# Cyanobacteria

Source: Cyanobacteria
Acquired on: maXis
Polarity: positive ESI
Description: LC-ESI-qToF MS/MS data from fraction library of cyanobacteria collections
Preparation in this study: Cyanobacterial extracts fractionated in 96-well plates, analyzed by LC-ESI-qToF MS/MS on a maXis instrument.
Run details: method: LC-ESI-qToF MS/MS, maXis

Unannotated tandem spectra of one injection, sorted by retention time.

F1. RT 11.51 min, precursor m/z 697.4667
# Product m/z | RelativeIntensity
469.2780 | 100
694.4733 | 57
430.9169 | 35
695.4621 | 31
226.9485 | 28
285.2399 | 26
497.3102 | 25
341.2628 | 20
498.9116 | 20
694.6304 | 20
362.9227 | 19
186.0586 | 19
562.4651 | 18
470.2788 | 18
389.3005 | 16
494.5612 | 16
655.5057 | 16
249.1114 | 15
279.1308 | 15
301.7148 | 15
693.8224 | 15
272.1197 | 15
314.2776 | 15
212.2051 | 14
654.4196 | 14
314.2035 | 14
325.9098 | 14
631.5357 | 14

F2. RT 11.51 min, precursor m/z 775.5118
# Product m/z | RelativeIntensity
772.4926 | 100
771.4859 | 45
772.8616 | 31
226.9573 | 31
773.5170 | 29
494.5681 | 21
773.8777 | 20
375.2537 | 19
214.1345 | 18
149.1030 | 18
147.1169 | 17
567.8682 | 17
423.2793 | 15
312.1924 | 15
662.9302 | 14
772.7891 | 14
519.2941 | 14
539.3530 | 14
773.2004 | 14
245.2285 | 13
320.8671 | 13
400.1780 | 13
421.1973 | 13
771.3550 | 13
772.6582 | 13
553.2753 | 13
773.3720 | 13
227.9569 | 12

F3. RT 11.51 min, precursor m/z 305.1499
# Product m/z | RelativeIntensity
303.1406 | 100
303.1094 | 65
247.1364 | 51
274.1326 | 49
303.1830 | 43
299.9233 | 42
72.0327 | 41
284.9799 | 39

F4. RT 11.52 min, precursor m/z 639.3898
# Product m/z | RelativeIntensity
569.3347 | 100
569.2965 | 85
265.9663 | 79
636.4282 | 75
552.3160 | 63
553.2823 | 61
311.2916 | 59
637.4165 | 58
567.3561 | 55
637.5919 | 53
637.2954 | 51
142.0629 | 50
403.9571 | 50
161.0137 | 48
293.1855 | 48
505.0570 | 48
200.8684 | 45
595.4810 | 45
228.9526 | 44
362.9274 | 44
635.4312 | 44
261.1329 | 43
226.9515 | 42
231.0987 | 42
373.1557 | 42
505.1241 | 42
625.4487 | 42
380.1815 | 41

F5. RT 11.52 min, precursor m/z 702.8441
# Product m/z | RelativeIntensity
698.9880 | 100
699.4969 | 70
226.9521 | 67
430.9150 | 56
699.9907 | 39
362.9271 | 36
700.4912 | 25
158.9638 | 21
401.9297 | 20
431.9164 | 16
700.6541 | 13
634.4153 | 13
566.9026 | 12
699.8580 | 12
570.9741 | 11
698.4732 | 11
469.9112 | 11
639.4086 | 11
700.9913 | 11
669.4694 | 10
498.8992 | 9
609.4411 | 9
129.9888 | 9
333.9566 | 8
225.2217 | 8
265.9573 | 8
271.0765 | 8
495.5664 | 8

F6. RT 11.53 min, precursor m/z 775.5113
# Product m/z | RelativeIntensity
772.4954 | 100
771.4954 | 100
773.4954 | 73
375.2576 | 43
469.9317 | 35
772.8625 | 33
226.9568 | 30
773.6721 | 29
773.8644 | 27
362.9270 | 25
485.2896 | 23
635.8691 | 22
430.9109 | 21
573.1984 | 20
379.2323 | 20
470.9164 | 20
598.4889 | 20
773.4308 | 19
158.9702 | 18
313.2700 | 18
538.1300 | 18
311.2689 | 17
330.9527 | 17
471.9362 | 17
163.1093 | 16
401.9466 | 16
772.0072 | 16
172.1242 | 16

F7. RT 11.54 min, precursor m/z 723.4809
# Product m/z | RelativeIntensity
226.9489 | 100
469.2771 | 76
719.8116 | 63
496.2881 | 55
651.5234 | 54
495.2936 | 53
721.4719 | 48
127.0403 | 46
185.0532 | 43
133.0866 | 42
447.9066 | 42
250.8931 | 41
223.1007 | 38
469.3672 | 38
481.2906 | 38
721.3913 | 38
542.9421 | 36
89.0579 | 35
313.0481 | 35
383.3204 | 35
129.9891 | 34
590.4656 | 34
264.8516 | 33
265.9616 | 33
330.9708 | 33
396.1996 | 33
558.2780 | 33
686.4088 | 33

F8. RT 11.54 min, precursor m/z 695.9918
# Product m/z | RelativeIntensity
693.4863 | 100
695.9879 | 63
272.1925 | 36
441.2116 | 33
693.3964 | 32
525.2761 | 31
158.9627 | 30
473.1216 | 30
164.1480 | 29
343.1448 | 29
215.1438 | 27
627.3932 | 27
226.9558 | 26
687.5075 | 25
115.0770 | 25
200.9506 | 25
382.3314 | 25
540.6398 | 25
189.1474 | 24
227.1678 | 24
418.9909 | 24
692.5004 | 24
394.8894 | 24
404.1900 | 24
624.3782 | 24
626.0325 | 24
687.1404 | 24
692.8439 | 24

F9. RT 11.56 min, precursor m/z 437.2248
# Product m/z | RelativeIntensity
434.2225 | 100
420.0258 | 92
434.2852 | 75
372.9673 | 73
371.1643 | 70
435.2939 | 68
435.3526 | 63
252.8821 | 62
353.1515 | 58
388.1115 | 57
300.9824 | 56
434.7594 | 56
314.3728 | 54
434.3233 | 54
184.8796 | 53
279.1607 | 53
351.1870 | 53
94.1275 | 51
151.1000 | 51
233.0937 | 51
321.1404 | 51
367.1366 | 51
405.1139 | 51
434.4007 | 51
376.1951 | 49
226.9454 | 48
228.2575 | 48
376.1411 | 48

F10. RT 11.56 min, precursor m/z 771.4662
# Product m/z | RelativeIntensity
226.9539 | 100
430.9149 | 73
498.9043 | 46
566.8881 | 44
362.9263 | 33
427.2681 | 29
158.9612 | 25
769.4574 | 24
645.3290 | 20
708.3081 | 20
703.5069 | 19
745.1855 | 17
298.2574 | 16
430.9703 | 16
405.2782 | 16
469.9916 | 15
702.4252 | 15
707.4637 | 15
746.9033 | 15
144.9356 | 15
262.1921 | 15
620.2632 | 14
769.7268 | 14
239.2380 | 14
298.1234 | 14
341.2150 | 14
634.8739 | 14
228.9556 | 13

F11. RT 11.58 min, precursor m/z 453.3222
# Product m/z | RelativeIntensity
187.0364 | 100
451.2595 | 68
188.0478 | 53
322.3617 | 53
256.2890 | 37
412.4360 | 36
189.0124 | 33
213.1942 | 31
436.9641 | 31
191.1086 | 30
233.1539 | 29
384.2075 | 27
270.3163 | 26
409.2693 | 26
432.3791 | 26
451.3114 | 24
451.2289 | 21

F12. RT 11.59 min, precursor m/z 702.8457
# Product m/z | RelativeIntensity
226.9529 | 100
430.9146 | 89
698.9908 | 46
362.9271 | 45
158.9617 | 41
699.4859 | 39
699.9944 | 32
498.9054 | 24
566.8865 | 22
699.4081 | 19
229.9558 | 16
636.4247 | 14
700.5038 | 13
271.0805 | 12
565.4978 | 12
159.9594 | 12
700.4218 | 12
87.0368 | 11
665.4314 | 11
227.9450 | 11
315.2442 | 11
417.3207 | 11
522.4675 | 11
609.3755 | 11
129.9839 | 10
557.2741 | 10
669.4676 | 10
672.4008 | 10

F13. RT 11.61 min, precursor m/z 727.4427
# Product m/z | RelativeIntensity
592.8101 | 100
685.4432 | 100
725.6990 | 87
686.4495 | 85
226.9468 | 80
724.5735 | 79
317.1086 | 76
449.0649 | 67
724.5117 | 64
129.9837 | 63
594.4942 | 59
698.4717 | 59
699.0031 | 56
362.9314 | 55
483.2892 | 55
495.5819 | 55
251.0175 | 54
199.1506 | 53
305.1352 | 53
704.5019 | 53
723.5017 | 53
595.8856 | 52
724.4482 | 52
725.4395 | 52
213.2375 | 51
243.9425 | 51
503.2585 | 51
595.5175 | 51

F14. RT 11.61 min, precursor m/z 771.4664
# Product m/z | RelativeIntensity
226.9504 | 100
362.9313 | 35
498.8989 | 23
566.8860 | 22
634.8675 | 22
430.9107 | 16
158.9657 | 13
769.4482 | 10
769.5447 | 10
332.2988 | 10
769.4900 | 9
337.8876 | 9
635.3950 | 9
197.9739 | 8
257.0730 | 8
499.8933 | 8
216.9150 | 8
696.4167 | 8
123.9362 | 7
173.0800 | 7
221.0735 | 7
270.9772 | 7
362.9637 | 7
752.5347 | 7
397.2355 | 7
768.6107 | 7
500.8985 | 7
285.2401 | 7

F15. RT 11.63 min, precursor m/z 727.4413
# Product m/z | RelativeIntensity
226.9485 | 100
594.5089 | 96
685.4436 | 82
658.3757 | 69
725.5303 | 67
679.4376 | 65
311.2522 | 63
592.8069 | 63
724.6143 | 60
430.9129 | 59
270.9821 | 58
568.9341 | 56
595.5173 | 56
723.5193 | 56
352.9050 | 55
698.9936 | 55
698.5007 | 52
171.0128 | 51
185.1091 | 51
416.3090 | 50
724.5098 | 50
355.2968 | 49
686.4379 | 49
484.3406 | 48
563.3890 | 48
274.9826 | 47
456.3191 | 47
249.9155 | 46

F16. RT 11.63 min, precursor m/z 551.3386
# Product m/z | RelativeIntensity
481.2569 | 100
351.1786 | 34
549.4697 | 34
226.9538 | 33
209.1137 | 30
203.0881 | 30
298.3391 | 29
535.4872 | 27
254.2824 | 25
413.8842 | 24
211.1360 | 24
286.3111 | 24
317.9283 | 24
287.1570 | 23
329.6742 | 23
313.1874 | 22
488.3961 | 22
492.5428 | 22
534.5142 | 22
199.0933 | 21
292.7963 | 21
531.6924 | 21
465.2519 | 20
272.2831 | 20
549.6050 | 20
142.1526 | 19
485.3967 | 19
482.2608 | 19

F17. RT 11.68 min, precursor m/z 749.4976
# Product m/z | RelativeIntensity
469.2758 | 100
746.8472 | 70
521.3068 | 45
747.8529 | 43
285.2427 | 22
470.2772 | 20
158.9647 | 17
681.4916 | 13
683.4380 | 10
522.3071 | 10
211.2040 | 10
494.5667 | 10
226.9498 | 10
203.0541 | 9
471.2859 | 9
684.4348 | 9
709.3772 | 9
447.2905 | 9
588.4555 | 8
229.2170 | 8
444.7741 | 8
337.2741 | 8
711.3622 | 8
684.3748 | 8
746.1780 | 8
159.0646 | 7
616.3860 | 7
746.4257 | 7

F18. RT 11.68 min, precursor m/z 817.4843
# Product m/z | RelativeIntensity
749.5141 | 100
815.5146 | 80
750.5198 | 47
751.5200 | 27
469.2744 | 20
771.4965 | 15
470.2940 | 13
226.9520 | 11
752.5486 | 10
166.9331 | 9
227.1427 | 9
612.7455 | 9
658.6208 | 9
228.9550 | 9
155.0689 | 9
283.9688 | 9
748.4250 | 9
496.2963 | 9
516.0097 | 9
536.6187 | 9
684.3972 | 8
658.9324 | 8
616.4041 | 8
815.4080 | 8
174.0793 | 8
401.3043 | 8
568.8915 | 8
455.3206 | 7

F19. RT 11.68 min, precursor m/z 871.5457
# Product m/z | RelativeIntensity
801.5502 | 100
802.5533 | 44
593.2710 | 38
594.2778 | 34
533.2484 | 21
226.9535 | 19
441.2936 | 15
592.2672 | 14
803.5526 | 12
804.5770 | 11
325.2122 | 10
869.4891 | 10
869.5934 | 9
869.6537 | 8
224.8927 | 8
455.3092 | 8
591.2415 | 8
803.4750 | 8
460.2216 | 8
456.2638 | 8
430.9129 | 7
800.5498 | 7
595.5854 | 7
469.3002 | 7
158.9696 | 6
514.2165 | 6
265.9612 | 6
430.9484 | 6

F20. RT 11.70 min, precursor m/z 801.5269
# Product m/z | RelativeIntensity
799.5063 | 100
226.9519 | 74
799.5510 | 70
498.9007 | 30
430.9124 | 28
362.9309 | 27
431.9131 | 25
634.8681 | 24
245.2279 | 23
444.2456 | 23
191.0289 | 23
799.8436 | 22
158.9699 | 21
521.3311 | 21
401.9267 | 20
745.3251 | 20
221.9715 | 20
671.3023 | 19
167.0515 | 19
261.1323 | 19
365.2239 | 19
798.6144 | 18
611.9424 | 18
533.4839 | 17
618.5381 | 17
521.2902 | 17
222.8679 | 17
498.3114 | 17

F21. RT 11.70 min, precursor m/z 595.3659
# Product m/z | RelativeIntensity
525.2863 | 100
576.4102 | 72
254.2829 | 68
593.3972 | 49
268.2947 | 42
226.9478 | 38
325.0616 | 33
282.3167 | 32
184.8927 | 32
593.4339 | 32
529.3075 | 31
591.3289 | 29
509.2682 | 28
312.3182 | 27
141.0538 | 27
312.0088 | 26
505.1497 | 26
331.1685 | 25
460.8710 | 25
492.5659 | 25
525.1049 | 24
142.9368 | 24
287.1470 | 24
393.1888 | 24
456.8570 | 24
592.6799 | 24
241.1127 | 23
281.0987 | 23

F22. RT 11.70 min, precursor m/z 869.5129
# Product m/z | RelativeIntensity
801.5500 | 100
802.5551 | 48
593.2761 | 40
226.9537 | 31
803.5541 | 26
533.2510 | 22
362.9286 | 19
566.8777 | 17
592.2687 | 17
498.9115 | 14
594.2842 | 14
867.5338 | 11
452.5168 | 10
788.8385 | 9
429.1821 | 9
569.9127 | 9
867.7272 | 8
135.0029 | 8
158.9702 | 8
431.9294 | 8
90.9740 | 8
186.1260 | 8
282.0668 | 8
225.2869 | 8
259.0794 | 8
447.1254 | 8
649.4292 | 8
505.2258 | 8

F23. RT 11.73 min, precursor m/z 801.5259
# Product m/z | RelativeIntensity
226.9499 | 100
799.5308 | 55
430.9191 | 51
799.4822 | 40
265.9679 | 37
158.9633 | 36
543.3044 | 24
341.1480 | 23
251.1378 | 21
362.9225 | 21
268.9536 | 20
377.2720 | 20
372.3287 | 19
109.1014 | 19
304.9967 | 19
423.0158 | 19
731.3300 | 19
233.9721 | 18
418.9936 | 18
498.9083 | 18
528.9428 | 18
390.1246 | 17
544.3051 | 17
564.4952 | 17
663.4617 | 17
733.1340 | 17
123.0981 | 17
171.1196 | 17

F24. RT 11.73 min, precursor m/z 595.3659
# Product m/z | RelativeIntensity
226.9525 | 100
593.3732 | 97
158.9642 | 82
362.9305 | 77
252.8826 | 74
469.2401 | 70
294.9417 | 67
525.2870 | 66
592.6354 | 64
527.2891 | 63
576.4032 | 63
526.2957 | 60
592.3958 | 58
555.4623 | 51
254.2953 | 48
550.6063 | 47
547.2729 | 47
358.2253 | 46
458.9419 | 45
199.1004 | 44
563.3892 | 44
376.2058 | 42
483.5352 | 42
171.0649 | 39
271.1547 | 39
423.4703 | 39
456.8331 | 39
254.1557 | 37

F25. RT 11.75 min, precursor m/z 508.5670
# Product m/z | RelativeIntensity
505.5401 | 100
506.5492 | 95
438.2397 | 67
282.3176 | 65
437.2208 | 54
155.0721 | 53
158.9624 | 45
248.1315 | 38
183.1107 | 37
267.1937 | 37
439.2423 | 37
449.8036 | 37
240.2695 | 34
243.1160 | 33
305.1806 | 33
284.2940 | 32
341.1624 | 31
271.1511 | 31
407.1982 | 31
505.3372 | 31
232.9714 | 30
379.2340 | 30
283.3250 | 29
369.1554 | 29
245.8139 | 28
306.8866 | 28
383.1975 | 28
505.9636 | 28

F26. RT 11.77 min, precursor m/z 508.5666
# Product m/z | RelativeIntensity
505.5462 | 100
506.5488 | 95
441.3019 | 92
464.5263 | 63
382.8273 | 41
142.0576 | 41
490.2447 | 41
432.8961 | 39
133.0880 | 34
438.2304 | 34
215.0841 | 32
493.4977 | 31
353.2587 | 30
423.1339 | 30
476.3015 | 30
449.7950 | 30
282.3105 | 29
437.9918 | 28
470.3286 | 28
396.8709 | 28
469.3364 | 27
137.1316 | 26
381.3296 | 26
249.1419 | 26
261.1448 | 26
492.4681 | 26
437.2418 | 25

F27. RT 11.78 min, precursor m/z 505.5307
# Product m/z | RelativeIntensity
503.2747 | 100
502.5326 | 51
139.1150 | 50
499.3508 | 48
232.1185 | 47
503.3704 | 47
287.1481 | 45
232.9774 | 41
474.3013 | 41
458.2892 | 40
502.2235 | 40
151.1068 | 39
200.1237 | 39
256.2641 | 39
300.9502 | 39
361.1084 | 39
383.2246 | 39
460.2682 | 39
411.2885 | 38
422.3933 | 38
380.1413 | 37
457.2672 | 37
476.5231 | 37
441.2946 | 36
184.8840 | 35
256.2983 | 35
438.2251 | 35
201.1639 | 34

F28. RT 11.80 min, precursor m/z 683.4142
# Product m/z | RelativeIntensity
641.8972 | 100
613.3480 | 94
618.4152 | 93
617.4205 | 91
619.4124 | 90
226.9464 | 77
681.5089 | 77
616.3984 | 69
619.0212 | 63
618.4915 | 62
426.3365 | 58
614.0056 | 56
679.9390 | 52
287.2000 | 51
315.1973 | 51
359.0382 | 51
496.2665 | 50
566.8837 | 50
611.4143 | 50
540.5477 | 48
243.1217 | 47
327.0803 | 47
679.4753 | 47
650.9038 | 46
150.1246 | 44
262.1004 | 44
614.3412 | 44
371.3067 | 42

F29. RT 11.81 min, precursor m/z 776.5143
# Product m/z | RelativeIntensity
774.8672 | 100
226.9516 | 85
495.2869 | 63
773.5392 | 63
523.3143 | 53
185.0382 | 49
470.2845 | 44
772.4728 | 42
773.4984 | 36
158.9687 | 32
127.0416 | 31
216.9206 | 30
311.2629 | 30
431.9186 | 30
472.9015 | 28
473.4339 | 28
227.0880 | 27
521.3101 | 27
255.2824 | 27
265.9648 | 27
762.6018 | 26
198.0061 | 26
243.9385 | 26
469.9262 | 26
525.3558 | 26
773.5982 | 26
125.0240 | 25
464.0537 | 25

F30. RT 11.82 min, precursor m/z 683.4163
# Product m/z | RelativeIntensity
618.4116 | 100
616.4013 | 85
680.4473 | 80
226.9500 | 73
619.4178 | 67
614.3495 | 63
233.1442 | 58
551.8177 | 57
269.2043 | 51
547.0873 | 49
411.9745 | 47
301.0707 | 46
411.0540 | 46
681.4434 | 46
429.0945 | 45
615.4814 | 45
411.2033 | 44
542.7296 | 43
613.3373 | 43
620.4139 | 43
380.3776 | 41
613.5228 | 41
115.0805 | 40
155.0710 | 40
498.9012 | 40
215.2269 | 39
283.2677 | 39
296.1939 | 39
